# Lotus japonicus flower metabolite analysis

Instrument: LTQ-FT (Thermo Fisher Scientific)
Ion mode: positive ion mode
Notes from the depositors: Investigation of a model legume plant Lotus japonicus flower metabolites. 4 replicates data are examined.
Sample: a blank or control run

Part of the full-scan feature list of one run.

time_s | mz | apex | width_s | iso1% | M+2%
1719 | 300.201 | 4.0e3 | 21 | - | -
1722 | 415.254 | 4.0e3 | 11 | - | -
1723 | 432.280 | 2.9e4 | 10 | 25 | -
1723 | 294.263 | 1.9e4 | 142 | 15 | -
1723 | 432.273 | 3.7e3 | 11 | - | -
1724 | 295.267 | 3.1e3 | 12 | - | -
1725 | 460.311 | 7.7e3 | 11 | - | -
1727 | 252.216 | 3.6e3 | 9 | - | -
1732 | 224.185 | 2.6e3 | 20 | - | -
1735 | 249.205 | 1.2e4 | 118 | - | -
1736 | 271.187 | 2.8e3 | 17 | - | -
1737 | 295.267 | 3.4e3 | 25 | - | -
1738 | 328.233 | 4.8e3 | 48 | - | -
1746 | 266.232 | 1.2e4 | 7 | - | -
1746 | 300.201 | 3.9e3 | 48 | - | -
1751 | 266.232 | 1.1e4 | 15 | - | -
1753 | 460.311 | 1.2e4 | 12 | 21 | -
1754 | 432.280 | 4.6e4 | 13 | 21 | -
1754 | 415.254 | 8.7e3 | 12 | 28 | -
1754 | 432.273 | 6.4e3 | 12 | 18 | -
1755 | 437.235 | 2.4e3 | 8 | - | -
1757 | 252.216 | 4.0e3 | 15 | - | -
1757 | 271.188 | 2.5e3 | 27 | - | -
1758 | 224.185 | 3.2e3 | 12 | - | -
1760 | 391.284 | 4.7e3 | 155 | - | -
1763 | 284.206 | 4.9e3 | 41 | - | -
1765 | 249.205 | 1.1e4 | 25 | 16 | -
1767 | 224.185 | 2.6e3 | 18 | - | -
1768 | 266.232 | 1.2e4 | 16 | 21 | -
1774 | 328.233 | 4.5e3 | 17 | 32 | -
1777 | 249.205 | 1.0e4 | 12 | - | -
1778 | 295.267 | 4.0e3 | 17 | - | -
1779 | 252.216 | 4.5e3 | 14 | - | -
1784 | 300.201 | 4.8e3 | 9 | - | -
1785 | 266.232 | 1.1e4 | 36 | - | -
1785 | 252.216 | 4.1e3 | 40 | - | -
1787 | 328.233 | 4.4e3 | 56 | - | -
1787 | 239.148 | 2.4e3 | 15 | - | -
1791 | 284.206 | 5.1e3 | 7 | - | -
1792 | 295.267 | 3.4e3 | 43 | - | -
1803 | 284.206 | 5.0e3 | 29 | - | -
1803 | 300.201 | 3.4e3 | 14 | - | -
1813 | 267.236 | 2.4e3 | 7 | - | -
1815 | 477.310 | 3.1e3 | 9 | - | -
1815 | 504.338 | 2.7e3 | 10 | - | -
1816 | 283.175 | 2.4e3 | 19 | - | -
1818 | 476.306 | 1.3e4 | 11 | - | -
1823 | 284.206 | 4.9e3 | 10 | - | -
1823 | 300.201 | 3.8e3 | 19 | - | -
1825 | 252.216 | 3.9e3 | 14 | - | -
1830 | 300.201 | 3.7e3 | 12 | - | -
1831 | 344.228 | 4.8e3 | 82 | - | -
1832 | 284.206 | 4.5e3 | 9 | - | -
1835 | 459.280 | 4.5e3 | 9 | - | -
1836 | 252.216 | 3.0e3 | 12 | - | -
1839 | 476.306 | 2.9e4 | 11 | 22 | -
1839 | 504.338 | 6.5e3 | 9 | - | -
1841 | 300.201 | 3.2e3 | 8 | - | -
1841 | 271.187 | 2.4e3 | 15 | - | -
1844 | 294.263 | 1.8e4 | 25 | 23 | -
1844 | 249.205 | 1.3e4 | 66 | - | -
1846 | 266.232 | 1.2e4 | 43 | - | -
1861 | 300.201 | 3.6e3 | 17 | - | -
1863 | 284.206 | 6.2e3 | 45 | - | -
1864 | 249.205 | 1.1e4 | 17 | 21 | -
1864 | 328.233 | 4.0e3 | 30 | - | -
1866 | 295.267 | 3.1e3 | 25 | - | -
1868 | 249.205 | 1.1e4 | 30 | - | -
1868 | 252.216 | 4.7e3 | 33 | - | -
1871 | 294.263 | 1.6e4 | 16 | - | -
1877 | 295.267 | 2.9e3 | 11 | - | -
1878 | 300.201 | 3.7e3 | 25 | - | -
1881 | 266.232 | 1.2e4 | 52 | 20 | -
1881 | 252.216 | 3.8e3 | 15 | - | -
1885 | 344.227 | 4.1e3 | 11 | - | -
1888 | 294.263 | 1.6e4 | 8 | 20 | -
1888 | 271.187 | 2.4e3 | 8 | - | -
1890 | 328.233 | 4.9e3 | 32 | - | -
1896 | 344.228 | 3.9e3 | 26 | - | -
1897 | 294.263 | 1.5e4 | 20 | - | -
1897 | 252.216 | 3.5e3 | 19 | - | -
1901 | 295.267 | 2.9e3 | 12 | - | -
1904 | 266.232 | 1.2e4 | 12 | - | -
1905 | 328.232 | 2.8e3 | 9 | - | -
1907 | 284.206 | 4.5e3 | 11 | - | -
1909 | 240.180 | 2.5e3 | 10 | - | -
1912 | 520.333 | 1.7e4 | 11 | 31 | -
1913 | 548.364 | 3.0e3 | 10 | - | -
1915 | 328.233 | 3.8e3 | 19 | - | -
1915 | 252.216 | 3.4e3 | 32 | - | -
1915 | 295.266 | 3.0e3 | 15 | - | -
1918 | 300.201 | 3.5e3 | 9 | - | -
1921 | 249.205 | 1.2e4 | 38 | - | -
1921 | 284.206 | 4.7e3 | 15 | - | -
1921 | 267.235 | 2.9e3 | 24 | - | -
1921 | 224.185 | 2.5e3 | 15 | - | -
1922 | 372.259 | 3.2e3 | 13 | - | -
1925 | 250.209 | 2.4e3 | 13 | - | -
1925 | 266.232 | 1.2e4 | 18 | - | -
1928 | 284.206 | 4.2e3 | 13 | - | -
1928 | 300.201 | 3.5e3 | 9 | - | -
1929 | 294.263 | 1.5e4 | 96 | - | -
1931 | 328.232 | 3.2e3 | 10 | - | -
1931 | 271.188 | 2.8e3 | 4 | - | -
1931 | 207.159 | 2.4e3 | 25 | - | -
1932 | 266.232 | 1.1e4 | 5 | - | -
1934 | 249.206 | 9.5e3 | 10 | - | -
1934 | 344.228 | 3.9e3 | 46 | - | -
1938 | 249.205 | 1.2e4 | 9 | - | -
1938 | 295.267 | 3.1e3 | 33 | - | -
1939 | 284.206 | 4.2e3 | 11 | - | -
1940 | 300.201 | 3.2e3 | 14 | - | -
1949 | 252.216 | 3.3e3 | 9 | - | -
1949 | 224.185 | 2.9e3 | 16 | - | -
1950 | 284.206 | 4.7e3 | 53 | - | -
1959 | 252.216 | 3.4e3 | 9 | - | -
1959 | 300.201 | 3.0e3 | 14 | - | -
1962 | 295.267 | 2.6e3 | 34 | - | -
1963 | 252.216 | 2.6e3 | 6 | - | -
1967 | 328.233 | 3.8e3 | 39 | - | -
1968 | 252.216 | 3.2e3 | 10 | - | -
1968 | 300.201 | 2.8e3 | 8 | - | -
1971 | 266.232 | 1.2e4 | 78 | - | -
1978 | 252.216 | 3.1e3 | 15 | - | -
1978 | 300.201 | 2.8e3 | 27 | - | -
1979 | 372.259 | 2.6e3 | 8 | - | -
1980 | 564.359 | 1.4e4 | 11 | 26 | -
1981 | 592.389 | 2.7e3 | 9 | - | -
1984 | 250.209 | 3.1e3 | 11 | - | -
1984 | 224.185 | 3.1e3 | 6 | - | -
1993 | 239.148 | 2.5e3 | 14 | - | -
1994 | 252.216 | 3.7e3 | 15 | - | -
1995 | 328.233 | 4.8e3 | 47 | - | -
2002 | 300.201 | 2.9e3 | 13 | - | -
2005 | 224.185 | 2.9e3 | 20 | - | -
2007 | 294.264 | 1.1e4 | 11 | 24 | -
2007 | 391.284 | 4.8e3 | 516 | 30 | -
2007 | 344.228 | 4.7e3 | 119 | - | -
2011 | 284.206 | 4.2e3 | 13 | - | -
2012 | 300.201 | 3.2e3 | 7 | - | -
2013 | 252.216 | 3.4e3 | 23 | - | -
2015 | 266.232 | 1.3e4 | 61 | - | -
2022 | 300.201 | 3.1e3 | 12 | - | -
2027 | 300.201 | 3.1e3 | 12 | - | -
2028 | 252.217 | 3.2e3 | 14 | - | -
2036 | 300.201 | 2.6e3 | 10 | - | -
2039 | 284.206 | 5.0e3 | 48 | - | -
2041 | 608.385 | 9.9e3 | 10 | 21 | -
2041 | 328.233 | 4.1e3 | 30 | - | -
2043 | 252.216 | 3.7e3 | 14 | - | -
2047 | 249.205 | 1.3e4 | 117 | - | -
2048 | 283.175 | 2.7e3 | 6 | - | -
2049 | 300.201 | 2.7e3 | 22 | - | -
2053 | 252.216 | 3.6e3 | 8 | - | -
2059 | 252.216 | 2.8e3 | 7 | - | -
2059 | 224.185 | 2.7e3 | 14 | - | -
2070 | 252.216 | 3.5e3 | 9 | - | -
2074 | 328.233 | 4.4e3 | 53 | - | -
2075 | 300.201 | 3.2e3 | 24 | - | -
2076 | 250.209 | 2.4e3 | 10 | - | -
2076 | 224.185 | 2.4e3 | 26 | - | -
2081 | 284.206 | 4.7e3 | 31 | 15 | -
2083 | 294.263 | 1.1e4 | 7 | 21 | -
2084 | 300.201 | 2.8e3 | 6 | - | -
2094 | 252.216 | 3.8e3 | 47 | - | -
2096 | 284.206 | 4.5e3 | 6 | - | -
2097 | 652.411 | 8.3e3 | 10 | 44 | -
2103 | 224.185 | 3.0e3 | 18 | - | -
2104 | 294.263 | 1.2e4 | 24 | 19 | -
2108 | 266.232 | 1.3e4 | 84 | - | -
2108 | 284.206 | 4.4e3 | 26 | - | -
2108 | 344.228 | 4.0e3 | 35 | - | -
2108 | 300.201 | 3.2e3 | 32 | - | -
2118 | 271.187 | 2.9e3 | 9 | - | -
2122 | 294.263 | 1.2e4 | 100 | - | -
2123 | 611.160 | 2.8e3 | 10 | - | -
2125 | 252.216 | 3.1e3 | 7 | - | -
2127 | 295.267 | 2.5e3 | 21 | - | -
2144 | 328.233 | 4.3e3 | 94 | - | -
2145 | 696.437 | 5.3e3 | 13 | 39 | -
2147 | 284.206 | 4.8e3 | 36 | - | -
2153 | 300.201 | 2.9e3 | 6 | - | -
2155 | 300.201 | 2.8e3 | 11 | - | -
2160 | 224.185 | 2.4e3 | 24 | - | -
2163 | 295.267 | 2.6e3 | 16 | - | -
2164 | 266.232 | 1.1e4 | 11 | - | -
2164 | 300.201 | 2.6e3 | 50 | - | -
2175 | 252.216 | 3.3e3 | 22 | - | -
2177 | 284.206 | 4.6e3 | 5 | - | -
2182 | 644.320 | 8.5e3 | 9 | 48 | -
2182 | 1270.606 | 3.4e3 | 9 | 69 | -
2182 | 252.216 | 2.9e3 | 6 | - | -
2188 | 284.206 | 4.7e3 | 17 | - | -
2189 | 344.228 | 3.1e3 | 11 | - | -
2193 | 740.463 | 4.5e3 | 7 | - | -
2193 | 224.185 | 2.6e3 | 9 | - | -
2195 | 295.267 | 2.5e3 | 29 | - | -
2196 | 249.205 | 1.3e4 | 157 | - | -
2198 | 284.206 | 4.4e3 | 19 | - | -
2200 | 252.216 | 3.3e3 | 24 | - | -
2200 | 271.187 | 2.6e3 | 32 | - | -
2203 | 328.233 | 3.9e3 | 14 | - | -
2207 | 344.228 | 3.1e3 | 39 | - | -
2211 | 252.216 | 3.0e3 | 7 | - | -
2216 | 284.206 | 4.2e3 | 10 | - | -
2216 | 252.216 | 2.9e3 | 10 | - | -
2220 | 266.230 | 2.7e3 | 58 | - | -
2221 | 266.232 | 1.2e4 | 69 | - | -
2221 | 388.254 | 2.4e3 | 30 | - | -
2229 | 224.185 | 2.7e3 | 4 | - | -
2231 | 284.206 | 4.9e3 | 42 | - | -
2236 | 784.490 | 3.1e3 | 8 | - | -
2239 | 252.216 | 2.9e3 | 21 | - | -
2240 | 300.201 | 2.4e3 | 10 | - | -
2242 | 328.233 | 4.4e3 | 69 | - | -
2261 | 300.201 | 3.0e3 | 19 | - | -
2261 | 252.216 | 2.6e3 | 7 | - | -
2265 | 344.228 | 4.3e3 | 23 | - | -
2265 | 295.266 | 2.9e3 | 7 | - | -
2268 | 271.188 | 2.5e3 | 16 | - | -
2271 | 252.216 | 3.7e3 | 12 | - | -
2277 | 284.206 | 4.4e3 | 24 | - | -
2277 | 295.267 | 3.5e3 | 19 | - | -
2283 | 224.185 | 2.7e3 | 16 | - | -
2283 | 250.209 | 2.6e3 | 26 | - | -
2285 | 300.201 | 3.6e3 | 13 | - | -
2285 | 294.260 | 3.4e3 | 20 | - | -
2286 | 252.216 | 3.5e3 | 13 | - | -
2289 | 294.263 | 1.7e4 | 40 | - | -
2293 | 328.233 | 3.2e3 | 19 | - | -
2295 | 300.201 | 2.9e3 | 10 | - | -
2297 | 295.267 | 3.1e3 | 15 | - | -
2298 | 266.232 | 1.2e4 | 119 | - | -
2299 | 252.216 | 3.7e3 | 13 | - | -
2301 | 300.201 | 2.9e3 | 6 | - | -
2306 | 271.187 | 2.9e3 | 7 | - | -
2310 | 300.201 | 3.1e3 | 10 | - | -
2311 | 252.216 | 3.6e3 | 17 | - | -
2311 | 224.185 | 2.7e3 | 26 | - | -
2312 | 328.232 | 3.7e3 | 16 | - | -
2320 | 295.267 | 3.2e3 | 25 | - | -
2320 | 271.187 | 2.8e3 | 6 | - | -
2322 | 328.233 | 3.3e3 | 11 | - | -
2322 | 388.254 | 2.9e3 | 85 | - | -
2323 | 252.216 | 3.7e3 | 9 | - | -
2323 | 271.187 | 3.1e3 | 7 | - | -
2329 | 294.263 | 1.8e4 | 61 | - | -
2329 | 300.201 | 3.2e3 | 20 | - | -
2333 | 284.206 | 4.9e3 | 56 | - | -
2337 | 252.216 | 3.7e3 | 10 | - | -
2338 | 271.188 | 2.8e3 | 6 | - | -
2339 | 328.233 | 3.2e3 | 35 | - | -
2343 | 300.201 | 3.0e3 | 16 | - | -
2343 | 224.185 | 2.9e3 | 29 | - | -
2343 | 207.159 | 2.4e3 | 16 | - | -
2347 | 252.216 | 3.3e3 | 3 | - | -
2349 | 271.188 | 3.7e3 | 20 | - | -
2349 | 295.267 | 2.5e3 | 9 | - | -
2357 | 266.232 | 1.2e4 | 4 | 15 | -
2357 | 300.201 | 2.8e3 | 28 | - | -
2360 | 1121.997 | 2.5e3 | 22 | - | -
2361 | 266.232 | 1.2e4 | 9 | - | -
2362 | 344.227 | 3.2e3 | 11 | - | -
2367 | 271.187 | 2.6e3 | 4 | - | -
2371 | 295.267 | 3.0e3 | 20 | - | -
2372 | 266.232 | 1.3e4 | 11 | - | -
2374 | 252.216 | 3.6e3 | 33 | - | -
2378 | 284.206 | 4.7e3 | 24 | - | -
2380 | 344.228 | 3.7e3 | 58 | - | -
2381 | 266.232 | 1.2e4 | 5 | - | -
2381 | 252.216 | 3.9e3 | 33 | - | -
2388 | 266.232 | 1.1e4 | 25 | 19 | -
2391 | 295.267 | 2.9e3 | 14 | - | -
2392 | 271.187 | 3.1e3 | 16 | - | -
2399 | 249.205 | 1.4e4 | 89 | - | -
2403 | 284.206 | 4.0e3 | 13 | - | -
2403 | 271.188 | 2.9e3 | 10 | - | -
2404 | 295.267 | 2.6e3 | 17 | - | -
2406 | 250.209 | 2.5e3 | 12 | - | -
2406 | 300.201 | 3.5e3 | 26 | - | -
2410 | 295.267 | 2.8e3 | 16 | - | -
2418 | 328.233 | 3.9e3 | 71 | - | -
2418 | 271.187 | 2.8e3 | 15 | - | -
2418 | 252.216 | 2.7e3 | 7 | - | -
2427 | 295.267 | 2.9e3 | 12 | - | -
2432 | 284.206 | 4.6e3 | 48 | - | -
2432 | 300.201 | 3.7e3 | 45 | - | -
2433 | 328.233 | 2.6e3 | 19 | - | -
2438 | 267.235 | 2.8e3 | 17 | - | -
2441 | 271.187 | 3.1e3 | 25 | - | -
2443 | 328.233 | 3.2e3 | 10 | - | -
2445 | 344.228 | 3.7e3 | 34 | - | -
2448 | 295.267 | 2.9e3 | 7 | - | -
2450 | 267.235 | 2.6e3 | 12 | - | -
2451 | 271.187 | 3.3e3 | 9 | - | -
2453 | 252.216 | 4.1e3 | 32 | - | -
2453 | 295.267 | 3.2e3 | 19 | - | -
2458 | 284.206 | 4.5e3 | 22 | - | -
2458 | 328.233 | 3.0e3 | 14 | - | -
2460 | 252.216 | 3.2e3 | 10 | - | -
2460 | 271.188 | 2.9e3 | 22 | - | -
2464 | 294.263 | 1.8e4 | 125 | - | -
2470 | 252.216 | 3.5e3 | 8 | - | -
2470 | 436.342 | 2.5e3 | 38 | - | -
2471 | 300.201 | 3.1e3 | 14 | - | -
2473 | 295.267 | 2.7e3 | 9 | - | -
2477 | 344.228 | 3.8e3 | 47 | - | -
2483 | 284.206 | 4.5e3 | 12 | - | -
2486 | 300.201 | 3.3e3 | 16 | - | -
2487 | 266.232 | 1.2e4 | 20 | - | -
2489 | 284.206 | 3.7e3 | 5 | - | -
2493 | 207.158 | 4.8e3 | 5 | - | -
2494 | 295.267 | 2.8e3 | 24 | - | -
2498 | 224.185 | 6.7e3 | 21 | - | -
2501 | 344.228 | 4.1e3 | 91 | - | -
2502 | 271.188 | 3.5e3 | 16 | - | -
2512 | 300.201 | 3.6e3 | 12 | - | -
2514 | 224.185 | 9.8e3 | 26 | - | -
2514 | 207.159 | 5.9e3 | 14 | - | -
2518 | 249.205 | 1.4e4 | 94 | - | -
2518 | 207.159 | 7.0e3 | 21 | - | -
2518 | 284.206 | 4.0e3 | 37 | - | -
2519 | 328.233 | 3.9e3 | 39 | - | -
2519 | 271.187 | 3.1e3 | 18 | - | -
2521 | 252.216 | 1.3e4 | 38 | - | -
2522 | 388.254 | 2.5e3 | 144 | - | -
2525 | 267.235 | 3.8e3 | 10 | - | -
2528 | 271.188 | 3.9e3 | 41 | - | -
2529 | 295.267 | 3.0e3 | 17 | - | -
2535 | 284.206 | 4.2e3 | 12 | - | -
2543 | 284.206 | 3.3e3 | 6 | - | -
2543 | 250.209 | 2.4e3 | 43 | - | -
2546 | 266.232 | 1.3e4 | 47 | - | -
2546 | 300.201 | 3.4e3 | 28 | - | -
2547 | 249.205 | 1.3e4 | 20 | - | -
2554 | 294.263 | 1.6e4 | 76 | - | -
2555 | 328.233 | 3.2e3 | 33 | - | -
2559 | 284.206 | 4.0e3 | 9 | - | -
2562 | 224.185 | 3.8e3 | 20 | - | -
2563 | 249.205 | 1.3e4 | 4 | - | -
2564 | 284.206 | 3.9e3 | 26 | - | -
2565 | 207.159 | 2.7e3 | 21 | - | -
2568 | 266.232 | 1.2e4 | 62 | - | -
2568 | 300.201 | 3.1e3 | 12 | - | -
2568 | 295.267 | 2.9e3 | 20 | - | -
2572 | 271.187 | 3.1e3 | 4 | - | -
2575 | 267.236 | 2.5e3 | 5 | - | -
2578 | 249.205 | 1.3e4 | 14 | 20 | -
2578 | 267.235 | 2.5e3 | 7 | - | -
2582 | 252.216 | 6.3e3 | 24 | 20 | -
2585 | 284.206 | 4.1e3 | 12 | - | -
2585 | 300.201 | 3.4e3 | 14 | - | -
2585 | 207.159 | 3.2e3 | 24 | - | -
2589 | 224.185 | 3.5e3 | 26 | - | -
2589 | 295.267 | 3.3e3 | 21 | - | -
2591 | 328.233 | 2.8e3 | 23 | - | -
2593 | 271.187 | 4.2e3 | 29 | - | -
2597 | 300.201 | 2.9e3 | 17 | - | -
2599 | 284.206 | 4.5e3 | 17 | - | -
2601 | 328.233 | 2.9e3 | 22 | - | -
2605 | 295.267 | 4.1e3 | 27 | - | -
2605 | 224.185 | 3.2e3 | 11 | - | -
2605 | 207.159 | 2.6e3 | 13 | - | -
2609 | 224.185 | 3.4e3 | 7 | - | -
2615 | 249.205 | 1.3e4 | 56 | - | -
2615 | 284.206 | 4.6e3 | 16 | - | -
2615 | 300.201 | 3.3e3 | 24 | - | -
2617 | 271.188 | 4.7e3 | 20 | - | -
2623 | 1034.552 | 4.2e3 | 10 | 65 | -
2625 | 266.232 | 1.4e4 | 64 | - | -
2625 | 295.267 | 3.2e3 | 13 | - | -
2626 | 344.228 | 3.5e3 | 34 | - | -
2626 | 328.233 | 2.8e3 | 16 | - | -
2627 | 239.148 | 2.8e3 | 7 | - | -
2628 | 207.159 | 2.9e3 | 16 | - | -
2631 | 271.187 | 3.6e3 | 7 | - | -
2634 | 250.209 | 2.5e3 | 24 | - | -
2636 | 300.201 | 2.6e3 | 13 | - | -
2638 | 294.263 | 1.8e4 | 142 | 16 | -
2639 | 249.205 | 1.4e4 | 21 | - | -
2640 | 610.184 | 2.9e3 | 31 | - | -
2640 | 224.185 | 2.7e3 | 19 | - | -
2642 | 284.206 | 3.9e3 | 20 | - | -
2647 | 284.206 | 3.4e3 | 4 | - | -
2648 | 300.201 | 3.1e3 | 5 | - | -
2649 | 328.233 | 3.2e3 | 37 | - | -
2652 | 300.201 | 3.0e3 | 19 | - | -
2654 | 224.185 | 2.9e3 | 6 | - | -
2656 | 295.267 | 3.5e3 | 28 | - | -
2656 | 227.153 | 2.5e3 | 20 | - | -
2664 | 227.154 | 8.4e3 | 16 | 27 | -
2665 | 267.235 | 2.5e3 | 16 | - | -
2668 | 284.206 | 3.8e3 | 23 | - | -
2669 | 249.205 | 1.3e4 | 16 | 20 | -
2670 | 300.201 | 2.9e3 | 12 | - | -
2671 | 1321.986 | 2.6e3 | 36 | - | -
2676 | 249.205 | 1.3e4 | 10 | - | -
2676 | 207.159 | 2.6e3 | 23 | - | -
2680 | 344.228 | 3.7e3 | 90 | - | -
2680 | 295.267 | 2.9e3 | 14 | - | -
